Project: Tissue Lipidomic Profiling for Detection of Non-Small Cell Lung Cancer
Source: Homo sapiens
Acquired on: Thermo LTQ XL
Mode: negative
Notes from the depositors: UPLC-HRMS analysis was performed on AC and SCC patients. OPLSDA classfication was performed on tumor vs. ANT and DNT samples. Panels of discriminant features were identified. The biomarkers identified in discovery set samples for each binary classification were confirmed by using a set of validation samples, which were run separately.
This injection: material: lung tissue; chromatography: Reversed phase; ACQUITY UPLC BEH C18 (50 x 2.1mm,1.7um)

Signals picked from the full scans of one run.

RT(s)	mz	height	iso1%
253	144.0440	1.1e5	-
253	209.0093	4.0e4	-
253	109.9980	3.5e4	-
253	154.0131	3.2e4	-
253	228.1594	3.1e4	-
253	163.0387	3.1e4	-
253	106.0394	3.1e4	-
253	794.5604	2.6e4	-
253	151.0247	2.4e4	-
254	564.4021	1.9e5	44
254	812.5184	8.1e4	62
254	338.1967	5.4e4	-
254	734.4740	5.2e4	-
254	325.2166	5.0e4	-
254	666.4470	4.9e4	-
254	395.3520	3.5e4	-
254	150.0011	3.5e4	-
254	531.4408	3.4e4	-
254	168.0037	3.4e4	-
254	853.5178	3.3e4	-
254	285.2064	2.6e4	-
255	369.3365	3.0e5	29
255	887.5030	5.4e4	-
255	223.0098	5.2e4	-
255	169.9983	5.1e4	-
255	159.1012	3.6e4	-
255	177.0180	3.3e4	-
255	551.4666	2.7e4	-
256	731.4861	6.1e4	-
256	765.5266	6.0e4	-
256	575.4681	5.8e4	-
256	507.3864	5.6e4	-
256	149.0229	4.3e4	-
256	920.5936	4.3e4	-
258	782.5334	5.4e4	-
258	730.4659	5.1e4	-
258	154.0608	4.5e4	-
258	204.9879	3.8e4	-
259	914.5905	1.6e5	-
259	780.4816	1.3e5	-
